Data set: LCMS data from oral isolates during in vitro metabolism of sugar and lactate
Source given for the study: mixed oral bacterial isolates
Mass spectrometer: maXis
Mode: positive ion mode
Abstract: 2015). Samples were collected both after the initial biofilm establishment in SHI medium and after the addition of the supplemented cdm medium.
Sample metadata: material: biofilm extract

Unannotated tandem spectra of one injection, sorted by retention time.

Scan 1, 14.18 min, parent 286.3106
- (169.1965,102)
- (172.1109,96)
- (172.9239,78)
- (184.8904,96)
- (187.1433,95)
- (217.0974,95)
- (217.8722,43)
- (268.2585,65)
- (284.2892,102)
- (286.3094,999)

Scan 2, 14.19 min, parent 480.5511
- (123.1123,50)
- (179.0461,40)
- (217.0993,71)
- (256.2980,40)
- (258.2731,57)
- (355.3257,39)
- (363.3612,42)
- (392.3470,41)
- (394.7474,42)
- (419.2522,40)
- (439.1297,41)
- (441.3191,47)
- (444.2642,41)
- (446.3094,47)
- (478.3717,51)
- (478.4033,66)
- (478.4392,80)
- (480.5484,999)

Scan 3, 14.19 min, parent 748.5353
- (150.1249,182)
- (174.0904,80)
- (294.2210,84)
- (358.2222,140)
- (577.4353,85)
- (619.5212,89)
- (636.4185,126)
- (688.5092,112)
- (709.3727,195)
- (710.3878,103)
- (711.3722,86)
- (745.5453,217)
- (745.5865,113)
- (746.1771,93)
- (746.5650,109)
- (746.6821,107)
- (746.8466,128)
- (748.5306,999)

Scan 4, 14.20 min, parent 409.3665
- (107.0850,104)
- (135.0014,82)
- (135.1125,94)
- (145.1038,81)
- (158.9599,68)
- (173.9145,74)
- (185.1313,76)
- (193.1172,74)
- (203.1821,76)
- (219.2138,91)
- (230.9016,92)
- (266.2056,95)
- (283.2344,89)
- (309.6746,97)
- (325.2796,71)
- (394.3245,74)
- (407.3651,87)
- (409.3644,999)

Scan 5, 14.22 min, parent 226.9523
- (96.0848,890)
- (123.0991,577)
- (128.0679,952)
- (136.9812,656)
- (139.0551,999)
- (143.9578,671)
- (148.1088,687)
- (158.9616,765)
- (170.0182,874)
- (184.2033,812)
- (184.9879,687)
- (185.1070,999)

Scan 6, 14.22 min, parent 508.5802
- (216.9245,42)
- (254.2841,40)
- (255.2355,46)
- (256.2635,59)
- (282.3142,57)
- (284.2973,42)
- (286.3041,42)
- (465.3604,66)
- (468.1933,50)
- (470.3441,72)
- (492.5491,44)
- (505.3795,52)
- (505.4188,82)
- (505.5102,51)
- (506.3731,47)
- (506.4717,131)
- (506.5510,67)
- (508.5819,999)

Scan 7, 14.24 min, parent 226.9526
- (90.9770,999)
- (97.0980,459)
- (111.1177,459)
- (128.1467,387)
- (142.1598,630)
- (158.9646,531)
- (166.1576,495)
- (172.1188,675)
- (184.2054,585)
- (225.1442,432)

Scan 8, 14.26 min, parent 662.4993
- (150.1272,569)
- (217.1121,204)
- (226.9465,228)
- (333.0572,155)
- (386.1886,168)
- (420.3128,240)
- (424.2551,145)
- (438.2497,224)
- (449.2913,186)
- (533.3611,137)
- (550.3759,383)
- (551.3696,164)
- (659.4664,170)
- (659.5521,269)
- (659.6254,224)
- (660.5397,192)
- (660.5871,252)
- (662.4974,999)

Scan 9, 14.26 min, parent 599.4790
- (123.1156,152)
- (127.0542,143)
- (135.0015,161)
- (135.1072,157)
- (150.1277,679)
- (167.0908,134)
- (172.1162,159)
- (226.9520,198)
- (283.2614,184)
- (451.3565,148)
- (463.0630,145)
- (558.5571,213)
- (596.4642,173)
- (596.5151,145)
- (597.3215,166)
- (597.4023,136)
- (597.4611,545)
- (599.4794,999)

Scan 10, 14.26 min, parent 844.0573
- (150.1301,79)
- (158.9675,52)
- (217.1044,999)
- (218.1084,157)
- (219.0961,100)
- (226.9613,61)
- (254.0699,52)
- (421.3496,53)
- (422.8830,52)
- (438.8988,53)
- (471.1292,56)
- (487.0136,60)
- (520.5853,86)
- (521.5891,79)
- (555.4446,62)
- (803.5863,61)
- (841.4664,82)
- (844.0544,205)

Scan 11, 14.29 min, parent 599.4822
- (150.1267,999)
- (158.9628,202)
- (200.9506,148)
- (202.0689,153)
- (205.0902,180)
- (237.0264,155)
- (354.9059,150)
- (362.9248,173)
- (381.8731,159)
- (395.3648,150)
- (431.3682,168)
- (558.5595,254)
- (559.5551,182)
- (596.4670,180)
- (596.6218,186)
- (597.4689,467)
- (597.6158,332)
- (599.4785,918)

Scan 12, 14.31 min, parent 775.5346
- (150.1281,482)
- (151.1302,148)
- (167.9760,228)
- (204.1761,155)
- (212.1148,157)
- (217.1055,404)
- (268.9662,167)
- (404.9182,233)
- (412.1714,270)
- (414.1764,223)
- (663.3988,193)
- (772.3835,188)
- (772.7551,186)
- (773.0087,155)
- (773.4041,247)
- (773.5776,336)
- (773.6251,216)
- (775.5338,999)

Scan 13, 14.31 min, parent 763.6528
- (135.0084,448)
- (150.1274,617)
- (153.0514,328)
- (173.1018,355)
- (184.0712,513)
- (199.1793,344)
- (226.9501,590)
- (311.1577,393)
- (360.2306,328)
- (385.2794,339)
- (422.1831,349)
- (425.0175,344)
- (558.8547,453)
- (594.9401,366)
- (684.9212,339)
- (720.3906,404)
- (761.5085,349)
- (763.6565,999)

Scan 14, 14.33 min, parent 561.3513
- (150.1261,560)
- (184.0236,118)
- (258.2262,106)
- (270.9738,161)
- (310.3098,583)
- (311.3176,185)
- (372.2299,354)
- (374.2282,226)
- (462.2918,113)
- (501.3869,108)
- (517.4342,138)
- (520.2768,118)
- (558.0219,111)
- (558.5567,331)
- (559.4265,191)
- (559.4919,180)
- (559.5610,422)
- (561.3510,999)

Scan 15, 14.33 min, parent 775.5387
- (150.1250,457)
- (151.1329,166)
- (167.9832,164)
- (206.8951,181)
- (217.0968,342)
- (224.0131,169)
- (226.9498,220)
- (230.1187,164)
- (460.5391,166)
- (540.8831,190)
- (551.2872,181)
- (663.4097,195)
- (664.4048,208)
- (771.6175,176)
- (772.8622,171)
- (773.4142,366)
- (773.6091,232)
- (775.5272,999)

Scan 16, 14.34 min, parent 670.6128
- (136.1113,237)
- (150.1283,999)
- (173.0784,289)
- (189.1438,121)
- (204.0876,121)
- (226.9463,122)
- (242.9375,119)
- (264.1216,126)
- (311.2830,119)
- (360.3625,132)
- (464.3438,136)
- (496.5634,128)
- (557.1572,205)
- (632.4835,170)
- (668.3973,155)
- (668.5174,142)
- (668.5996,140)
- (670.6161,532)

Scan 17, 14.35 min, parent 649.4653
- (136.1121,108)
- (150.1288,668)
- (151.1337,106)
- (213.0753,203)
- (264.2690,138)
- (265.2689,161)
- (282.2808,95)
- (423.1976,154)
- (477.3297,114)
- (535.3210,234)
- (536.3295,101)
- (630.6243,102)
- (631.6124,138)
- (646.5295,130)
- (646.6291,122)
- (647.4458,870)
- (647.5681,101)
- (649.4601,999)

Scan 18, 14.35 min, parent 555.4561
- (150.1283,210)
- (225.1317,63)
- (255.2801,63)
- (261.1353,65)
- (268.3009,66)
- (269.2993,93)
- (296.3037,63)
- (317.2325,69)
- (420.8743,138)
- (479.3752,79)
- (513.4002,113)
- (515.4299,104)
- (552.5560,188)
- (552.6320,64)
- (553.4273,69)
- (553.5481,128)
- (553.6036,133)
- (555.4548,999)

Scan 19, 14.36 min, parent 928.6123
- (191.0238,150)
- (200.9529,146)
- (217.1033,223)
- (219.1313,143)
- (226.9538,143)
- (326.1837,233)
- (344.1833,207)
- (390.1966,259)
- (430.9134,200)
- (720.8984,174)
- (748.5549,143)
- (756.4641,155)
- (791.6066,313)
- (792.6047,146)
- (868.5988,197)
- (869.5823,157)
- (926.7758,157)
- (928.6109,999)

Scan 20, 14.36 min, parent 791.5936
- (136.1146,158)
- (150.1273,237)
- (166.0633,116)
- (172.1187,193)
- (184.0738,146)
- (217.1051,214)
- (269.1043,124)
- (279.0898,110)
- (297.0981,144)
- (333.1479,139)
- (369.1964,113)
- (559.3396,101)
- (729.5252,111)
- (787.6122,168)
- (787.6520,110)
- (789.5610,232)
- (789.6060,236)
- (791.6006,999)

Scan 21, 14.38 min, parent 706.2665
- (148.1209,146)
- (150.1270,646)
- (171.1541,154)
- (172.1214,207)
- (226.9497,247)
- (236.2427,152)
- (352.1705,228)
- (384.1562,146)
- (386.1472,171)
- (404.9151,158)
- (456.1559,169)
- (479.2625,199)
- (563.5303,173)
- (591.3982,203)
- (703.5137,575)
- (703.5950,239)
- (704.5176,999)
- (706.2648,811)

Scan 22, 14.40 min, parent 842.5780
- (135.1102,133)
- (136.1118,131)
- (150.1283,343)
- (151.1321,127)
- (217.1052,339)
- (226.9488,298)
- (265.9637,123)
- (272.1655,174)
- (282.1482,127)
- (328.1505,171)
- (346.1599,271)
- (347.1643,163)
- (362.9207,127)
- (364.1757,248)
- (670.4271,135)
- (782.5460,127)
- (838.8039,123)
- (842.5812,999)

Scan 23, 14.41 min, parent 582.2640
- (135.1107,132)
- (150.1272,795)
- (196.1157,141)
- (202.0490,132)
- (226.9449,143)
- (282.2774,999)
- (283.2774,607)
- (300.9891,217)
- (301.9935,154)
- (497.3492,141)
- (536.5802,163)
- (538.2209,143)
- (539.4035,147)
- (579.4230,215)
- (580.4106,221)
- (580.4878,351)
- (580.5667,347)
- (582.2589,373)

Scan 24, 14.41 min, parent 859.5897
- (136.1120,116)
- (150.1277,504)
- (151.1346,99)
- (217.1023,183)
- (226.9444,140)
- (387.2704,92)
- (389.1526,92)
- (401.2110,140)
- (438.4963,136)
- (549.3077,104)
- (676.6080,95)
- (789.5967,127)
- (789.7594,90)
- (791.6065,999)
- (792.6033,431)
- (793.6207,191)
- (794.6171,93)
- (801.5488,107)

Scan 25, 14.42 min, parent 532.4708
- (90.9789,20)
- (105.0702,19)
- (136.1114,33)
- (150.0722,22)
- (150.1252,32)
- (158.9658,21)
- (190.1336,18)
- (226.9513,53)
- (270.3160,22)
- (284.2917,22)
- (326.8969,20)
- (388.2894,23)
- (394.8859,27)
- (489.4187,18)
- (493.3484,28)
- (530.4543,22)
- (530.5209,25)
- (532.4675,999)

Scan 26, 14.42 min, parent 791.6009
- (125.0031,40)
- (150.1283,61)
- (158.9573,36)
- (167.9897,36)
- (184.0722,63)
- (193.2002,40)
- (217.1141,49)
- (223.1562,38)
- (226.2768,38)
- (317.2041,40)
- (351.3603,36)
- (482.3646,36)
- (499.3796,42)
- (507.4170,38)
- (509.3422,37)
- (789.5554,67)
- (789.6166,50)
- (791.5991,999)

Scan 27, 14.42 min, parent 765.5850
- (150.1275,201)
- (151.1246,60)
- (181.0864,79)
- (206.0774,63)
- (227.0769,104)
- (302.0108,68)
- (387.1921,63)
- (603.4705,63)
- (626.8517,62)
- (632.9054,64)
- (748.6419,64)
- (762.5203,78)
- (762.5719,78)
- (762.6210,62)
- (763.2359,84)
- (763.5650,90)
- (763.6484,142)
- (765.5790,999)

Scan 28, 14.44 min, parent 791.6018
- (150.1252,164)
- (171.1072,36)
- (184.0752,113)
- (186.0858,35)
- (217.1029,54)
- (218.1161,40)
- (226.9535,59)
- (264.2675,39)
- (336.2209,38)
- (428.2118,40)
- (445.3040,39)
- (522.5770,41)
- (551.4275,36)
- (749.5701,36)
- (788.6102,69)
- (789.4073,50)
- (789.5977,77)
- (791.5998,999)

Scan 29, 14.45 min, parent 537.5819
- (107.0850,68)
- (121.0957,67)
- (150.1332,93)
- (262.2582,93)
- (284.2963,379)
- (285.2936,67)
- (299.1264,76)
- (310.3124,65)
- (336.9272,69)
- (492.5425,100)
- (497.3745,67)
- (501.5034,68)
- (520.5913,69)
- (534.4818,78)
- (535.3271,67)
- (535.4326,87)
- (535.4899,119)
- (537.5798,999)

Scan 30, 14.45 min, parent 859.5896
- (118.0642,79)
- (135.1102,96)
- (136.1180,92)
- (150.1278,476)
- (151.1338,189)
- (217.1039,434)
- (226.9431,153)
- (394.2890,86)
- (397.1514,90)
- (438.5069,95)
- (586.8425,80)
- (791.6006,999)
- (792.6064,420)
- (793.6111,184)
- (794.6187,147)
- (855.2070,128)
- (857.1979,198)
- (857.2128,221)

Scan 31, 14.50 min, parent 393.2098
- (144.1393,77)
- (150.0283,77)
- (158.1530,104)
- (158.9674,117)
- (173.0809,77)
- (198.9744,87)
- (222.2208,89)
- (226.9599,79)
- (235.0571,96)
- (235.1243,110)
- (264.9635,96)
- (265.9687,70)
- (266.2576,60)
- (349.1813,77)
- (364.1584,104)
- (390.3148,66)
- (391.2283,93)
- (393.2102,999)

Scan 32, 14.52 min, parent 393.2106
- (112.9587,81)
- (158.9623,106)
- (184.0713,172)
- (220.9675,91)
- (226.9496,94)
- (227.9563,71)
- (238.1550,81)
- (242.2511,48)
- (254.8857,98)
- (389.3841,46)
- (393.2092,999)
